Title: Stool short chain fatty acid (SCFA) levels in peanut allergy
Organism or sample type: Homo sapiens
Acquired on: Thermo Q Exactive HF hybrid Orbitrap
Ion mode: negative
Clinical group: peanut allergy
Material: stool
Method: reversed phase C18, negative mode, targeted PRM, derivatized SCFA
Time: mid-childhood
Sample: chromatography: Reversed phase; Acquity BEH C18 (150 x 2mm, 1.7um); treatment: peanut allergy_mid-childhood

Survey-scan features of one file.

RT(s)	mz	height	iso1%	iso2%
241	197.0562	4.5e4	-	-
241	250.1448	4.3e4	-	-
242	191.1070	1.4e4	-	-
242	230.8845	2.3e4	-	-
242	251.9951	1.8e4	-	-
242	456.8617	1.4e4	-	-
242	372.8963	1.4e4	-	-
243	324.9081	1.9e4	-	-
244	332.8600	1.4e4	-	-
244	269.8564	1.3e4	-	-
244	156.0657	1.6e4	-	-
244	253.9550	1.6e4	-	-
244	222.0629	1.4e4	-	-
244	209.0672	2.8e4	-	-
244	252.9162	1.2e4	-	-
244	174.9141	1.1e4	-	-
244	168.9053	1.9e4	-	-
244	443.8311	1.8e4	-	-
244	171.0015	1.5e4	-	-
244	172.9405	1.2e4	-	-
244	175.0505	1.1e4	-	-
245	171.9570	2.2e4	-	-
245	159.9810	1.5e4	-	-
245	263.0786	1.2e4	-	-
245	152.8940	1.6e4	-	-
245	163.0392	1.2e4	-	-
245	164.8946	1.0e4	-	-
245	202.0383	1.4e4	-	-
246	236.7587	1.9e4	-	-
246	193.9315	1.6e4	-	-
246	324.8588	1.3e4	-	-
246	170.8324	1.2e4	-	-
246	225.0991	1.2e4	-	-
246	158.0464	2.3e4	-	-
246	228.9632	1.3e4	-	-
247	190.9749	3.1e4	-	-
247	406.8467	2.0e4	-	-
247	358.8414	1.8e4	-	-
247	158.8921	1.6e4	-	-
247	184.8965	1.5e4	-	-
247	311.8435	1.3e4	-	-
247	189.8701	2.6e4	-	-
247	322.8867	2.1e4	-	-
247	184.8946	1.8e4	-	-
247	153.9323	1.4e4	-	-
247	330.8992	1.3e4	-	-
247	161.0559	1.3e4	-	-
247	189.9233	1.2e4	-	-
247	184.8891	1.1e4	-	-
247	235.9899	1.0e4	-	-
247	182.8993	4.4e4	-	-
247	267.9088	1.1e4	-	-
247	174.9963	9.9e3	-	-
247	227.7934	2.5e4	-	-
247	340.8545	2.0e4	-	-
248	196.9212	2.6e4	-	-
248	219.8622	1.9e4	-	-
248	280.8249	1.7e4	-	-
248	311.8520	1.3e4	-	-
248	233.9353	1.0e4	-	-
248	335.8912	9.8e3	-	-
248	262.9118	4.2e4	-	-
248	207.0515	1.8e4	-	-
248	164.8946	1.4e4	-	-
248	230.1045	1.3e4	-	-
248	213.8728	1.1e4	-	-
248	310.8643	2.5e4	-	-
248	267.8480	1.9e4	-	-
248	200.8802	1.6e4	-	-
248	243.0734	1.3e4	-	-
248	251.9951	1.1e4	-	-
248	221.1041	1.0e4	-	-
249	328.9039	2.5e4	-	-
249	248.8999	1.7e4	-	-
249	163.0260	1.0e4	-	-
249	174.9143	1.0e4	-	-
249	328.8307	1.2e4	-	-
249	159.8591	1.8e4	-	-
249	291.8837	1.8e4	-	-
249	261.8923	1.6e4	-	-
249	268.0689	9.3e3	-	-
250	309.8565	3.0e4	-	-
250	246.8476	1.5e4	-	-
250	258.0997	1.4e4	-	-
250	330.8993	1.3e4	-	-
250	188.8870	1.1e4	-	-
250	170.8324	1.0e4	-	-
250	218.9630	1.5e4	-	-
250	204.9354	1.3e4	-	-
251	198.8848	2.4e4	-	-
251	190.9747	2.3e4	-	-
251	161.8490	1.3e4	-	-
251	179.0648	1.2e4	-	-
251	348.8593	2.0e4	-	-
251	183.0669	1.2e4	-	-
251	361.8725	1.1e4	-	-
251	309.8702	1.7e4	-	-
251	231.8535	1.4e4	-	-
251	261.8510	3.8e4	-	-
251	250.8874	2.6e4	-	-
251	265.9106	2.3e4	-	-
251	154.9227	2.0e4	-	-
251	243.8664	1.8e4	-	-
251	265.8954	1.5e4	-	-
251	349.9375	1.4e4	-	-
251	210.9400	1.4e4	-	-
252	177.8440	2.9e4	-	-
252	227.9665	1.2e4	-	-
252	300.9023	1.1e4	-	-
252	235.9900	1.0e4	-	-
252	158.0814	1.4e4	-	-
252	254.0894	1.0e4	-	-
253	229.8740	1.6e4	-	-
253	324.8588	1.3e4	-	-
253	156.9745	1.3e4	-	-
253	203.8439	3.4e4	-	-
253	216.8531	2.4e4	-	-
253	265.8899	2.0e4	-	-
253	211.8304	1.9e4	-	-
253	253.9550	1.8e4	-	-
253	236.8776	1.5e4	-	-
253	293.8850	1.1e4	-	-
253	163.8460	1.0e4	-	-
253	174.8864	3.8e4	-	-
253	235.9442	3.7e4	-	-
253	179.8412	3.2e4	-	-
253	257.9136	2.1e4	-	-
253	209.9349	1.9e4	-	-
253	252.9034	1.5e4	-	-
253	152.8941	1.4e4	-	-
254	353.8961	3.0e4	-	-
254	363.8757	1.1e4	-	-
254	213.8872	1.7e4	-	-
254	247.9236	2.8e4	-	-
254	273.9184	1.4e4	-	-
254	204.9357	1.3e4	-	-
254	242.1046	1.2e4	-	-
254	331.9326	1.8e4	-	-
254	204.0774	1.3e4	-	-
254	291.8651	1.2e4	-	-
254	279.0848	1.1e4	-	-
254	225.9153	1.1e4	-	-
254	235.8614	1.0e4	-	-
255	242.0681	1.1e4	-	-
255	246.8863	2.8e4	-	-
255	257.8636	2.5e4	-	-
255	244.8504	1.6e4	-	-
255	188.0672	1.2e4	-	-
255	200.8802	1.2e4	-	-
255	156.0292	1.2e4	-	-
255	240.0624	3.7e4	-	-
255	163.0253	1.3e4	-	-
256	183.0669	1.4e4	-	-
256	178.0251	1.3e4	-	-
256	210.0781	1.3e4	-	-
256	174.0513	1.2e4	-	-
256	279.0735	1.2e4	-	-
256	194.0453	1.0e4	-	-
256	271.8795	1.0e4	-	-
256	267.8926	1.0e4	-	-
256	255.8665	2.6e4	-	-
256	163.9405	1.9e4	-	-
256	157.0861	1.4e4	-	-
256	202.0617	1.3e4	-	-
256	193.8150	3.3e4	-	-
256	206.8397	1.3e4	-	-
256	161.8490	1.2e4	-	-
256	245.8635	1.8e4	-	-
256	186.0431	1.7e4	-	-
256	334.8805	1.4e4	-	-
256	166.0137	1.2e4	-	-
256	330.8992	1.1e4	-	-
257	161.0558	1.6e4	-	-
257	209.0175	1.1e4	-	-
257	171.0767	1.1e4	-	-
257	240.0889	1.6e4	-	-
258	232.9442	1.8e4	-	-
258	268.8797	1.3e4	-	-
258	321.0954	1.5e4	-	-
258	316.9478	1.5e4	-	-
258	252.9034	1.4e4	-	-
258	343.9061	1.1e4	-	-
258	154.8976	1.9e4	-	-
258	209.9264	1.3e4	-	-
258	332.1115	1.2e4	-	-
259	216.9090	1.7e4	-	-
259	265.0581	1.7e4	-	-
259	246.9420	2.3e4	-	-
259	185.0674	1.4e4	-	-
259	228.9633	1.3e4	-	-
259	212.0573	1.2e4	-	-
259	274.9372	1.1e4	-	-
259	300.9022	1.1e4	-	-
260	275.8743	1.6e4	-	-
260	212.0938	1.3e4	-	-
260	154.0137	1.3e4	-	-
260	279.0736	1.3e4	-	-
260	191.9456	2.2e4	-	-
260	198.8078	1.9e4	-	-
260	266.8826	1.6e4	-	-
260	259.8612	1.6e4	-	-
260	246.8475	1.2e4	-	-
260	196.8108	1.5e4	-	-
261	161.0558	1.9e4	-	-
261	174.0513	1.4e4	-	-
261	215.0935	1.4e4	-	-
261	307.1162	1.3e4	-	-
261	206.0759	1.3e4	-	-
261	156.0769	1.2e4	-	-
261	158.0464	3.8e4	-	-
261	257.9581	1.8e4	-	-
261	227.0682	1.4e4	-	-
261	199.0387	1.3e4	-	-
261	299.0899	1.3e4	-	-
261	189.0300	1.3e4	-	-
261	260.1153	1.2e4	-	-
262	237.8974	1.5e4	-	-
262	206.0334	1.5e4	-	-
262	185.0674	1.4e4	-	-
262	271.0686	1.4e4	-	-
262	284.1003	1.2e4	-	-
262	190.8809	1.1e4	-	-
263	273.8773	1.5e4	-	-
263	209.9349	1.2e4	-	-
263	226.0579	1.2e4	-	-
263	169.8328	2.7e4	-	-
263	163.8965	1.5e4	-	-
263	216.8532	1.4e4	-	-
263	190.0809	1.3e4	-	-
263	349.9375	1.3e4	-	-
263	232.9264	1.2e4	-	-
264	182.9209	3.0e4	-	-
264	171.9571	1.6e4	-	-
264	172.0356	1.5e4	-	-
264	259.8162	2.9e4	-	-
264	167.8359	2.7e4	-	-
264	294.9534	2.1e4	-	-
264	252.9034	1.4e4	-	-
264	156.0292	1.3e4	-	-
264	236.8776	1.3e4	-	-
264	257.9191	1.2e4	-	-
264	158.0715	1.6e4	-	-
264	171.0767	1.5e4	-	-
264	197.0756	1.5e4	-	-
264	236.0675	1.3e4	-	-
265	158.0561	3.4e4	-	-
265	182.9209	2.7e4	-	-
265	153.8676	1.3e4	-	-
266	212.9826	1.5e4	-	-
266	333.0955	1.7e4	-	-
266	303.1212	1.7e4	-	-
266	214.0386	1.3e4	-	-
266	161.0553	2.2e4	-	-
266	215.0418	1.8e4	-	-
266	209.1040	1.5e4	-	-
266	288.1104	1.5e4	-	-
266	272.0900	1.4e4	-	-
266	244.0938	1.2e4	-	-
266	309.8702	1.4e4	-	-
266	202.0830	1.4e4	-	-
266	231.0523	1.3e4	-	-
266	206.0758	1.3e4	-	-
267	312.0951	1.9e4	-	-
267	283.1050	1.5e4	-	-
267	195.0598	1.3e4	-	-
267	252.1103	1.4e4	-	-
267	279.0735	1.6e4	-	-
267	323.1110	1.5e4	-	-
267	160.8918	1.4e4	-	-
267	239.1287	1.6e4	-	-
268	182.9209	2.2e4	-	-
268	187.0386	1.9e4	-	-
268	202.9284	1.3e4	-	-
268	199.9208	1.2e4	-	-
268	218.0336	2.3e4	-	-
268	150.0299	2.0e4	-	-
268	235.0947	2.0e4	-	-
268	235.0473	1.9e4	-	-
268	214.0387	1.9e4	-	-
268	320.1001	1.9e4	-	-
268	254.0781	1.8e4	-	-
268	307.0798	1.4e4	-	-
269	154.9953	1.8e4	-	-
269	174.0512	1.7e4	-	-
269	328.9041	1.4e4	-	-
270	208.9312	1.6e4	-	-
270	316.9479	1.5e4	-	-
270	203.0683	1.5e4	-	-
270	171.9571	1.4e4	-	-
270	188.0672	1.9e4	-	-
270	282.1110	1.4e4	-	-
270	288.9367	1.3e4	-	-
270	186.0248	1.9e4	-	-
270	333.0955	1.8e4	-	-
270	315.1213	1.7e4	-	-
270	273.0742	1.7e4	-	-
270	190.0197	1.4e4	-	-
270	160.0144	1.3e4	-	-
270	250.8841	1.5e4	-	-
271	211.0735	1.6e4	-	-
271	283.1050	1.5e4	-	-
271	153.8676	1.8e4	-	-
271	194.0929	1.7e4	-	-
271	285.0840	1.7e4	-	-
271	204.0410	1.5e4	-	-
272	161.0556	2.3e4	-	-
272	324.0951	1.7e4	-	-
272	218.0568	1.4e4	-	-
272	268.0951	1.4e4	-	-
272	328.9041	1.3e4	-	-
272	158.0561	3.4e4	-	-
272	151.0139	3.3e4	-	-
272	173.0197	2.6e4	-	-
272	265.0582	2.4e4	-	-
272	155.0089	2.4e4	-	-
272	270.0846	2.2e4	-	-
272	183.0880	2.1e4	-	-
272	188.0670	2.0e4	-	-
272	179.0222	1.9e4	-	-
272	173.0228	1.8e4	-	-
272	231.0524	1.7e4	-	-
272	290.1009	1.6e4	-	-
272	172.0356	1.6e4	-	-
272	227.0419	1.7e4	-	-
272	274.1060	1.6e4	-	-
272	227.1048	1.5e4	-	-
273	208.0359	1.9e4	-	-
273	236.0675	1.6e4	-	-
273	188.0666	1.9e4	-	-
273	284.0901	1.7e4	-	-
273	258.0634	1.5e4	-	-
274	158.0561	3.6e4	-	-
274	312.1217	1.8e4	-	-
274	320.1000	1.5e4	-	-
274	171.9331	3.0e4	-	-
274	202.9284	1.6e4	-	-
275	182.8993	1.9e4	-	-
275	161.0551	1.8e4	-	-
275	199.0731	2.2e4	-	-
275	206.0334	2.1e4	-	-
275	203.0683	1.7e4	-	-
276	182.9211	2.5e4	-	-
276	232.9443	1.8e4	-	-
276	228.0624	3.5e4	-	-
276	346.1270	2.1e4	-	-
276	318.0956	2.1e4	-	-
276	204.0409	2.0e4	-	-
276	214.0387	1.9e4	-	-
276	269.1157	1.9e4	-	-
276	228.0521	1.9e4	-	-
276	192.0601	1.8e4	-	-
276	194.0759	1.8e4	-	-
276	322.1158	1.7e4	-	-
276	151.0696	1.7e4	-	-
276	270.0998	1.6e4	-	-
276	295.0796	1.6e4	-	-
276	271.0685	1.5e4	-	-
276	257.0893	2.6e4	-	-
276	161.0555	2.3e4	-	-
276	203.0336	2.2e4	-	-
276	208.9336	2.1e4	-	-
276	312.0950	1.8e4	-	-
276	160.8918	1.4e4	-	-
276	246.0631	3.5e4	-	-
276	283.0684	2.0e4	-	-
276	268.0952	1.8e4	-	-
276	284.1001	1.7e4	-	-
276	226.9273	1.6e4	-	-
276	226.0498	1.5e4	-	-
276	225.0547	1.5e4	-	-
276	298.0793	1.5e4	-	-
277	255.0735	4.3e4	-	-
277	294.0846	3.6e4	-	-
277	209.0175	2.2e4	-	-
277	179.0648	2.0e4	-	-
277	257.9581	2.0e4	-	-
277	202.0830	1.6e4	-	-
277	215.0418	1.9e4	-	-
277	330.0959	1.7e4	-	-
278	162.8926	2.3e4	-	-
278	208.9341	2.2e4	-	-
278	220.1465	1.8e4	-	-
278	275.8798	1.6e4	-	-
278	207.9183	1.8e4	-	-
278	202.0466	1.8e4	-	-
278	190.0384	4.1e4	-	-
278	218.0336	2.5e4	-	-
278	258.0634	2.0e4	-	-
278	228.0986	1.9e4	-	-
278	201.0891	1.7e4	-	-
278	159.8930	1.5e4	-	-
278	267.0736	4.1e4	-	-
278	158.0561	3.4e4	-	-
278	200.0227	3.0e4	-	-
278	160.0143	2.3e4	-	-
278	237.9301	1.9e4	-	-
278	206.0758	1.8e4	-	-
278	163.0697	1.7e4	-	-
279	215.0337	2.7e4	-	-
279	199.0732	2.3e4	-	-
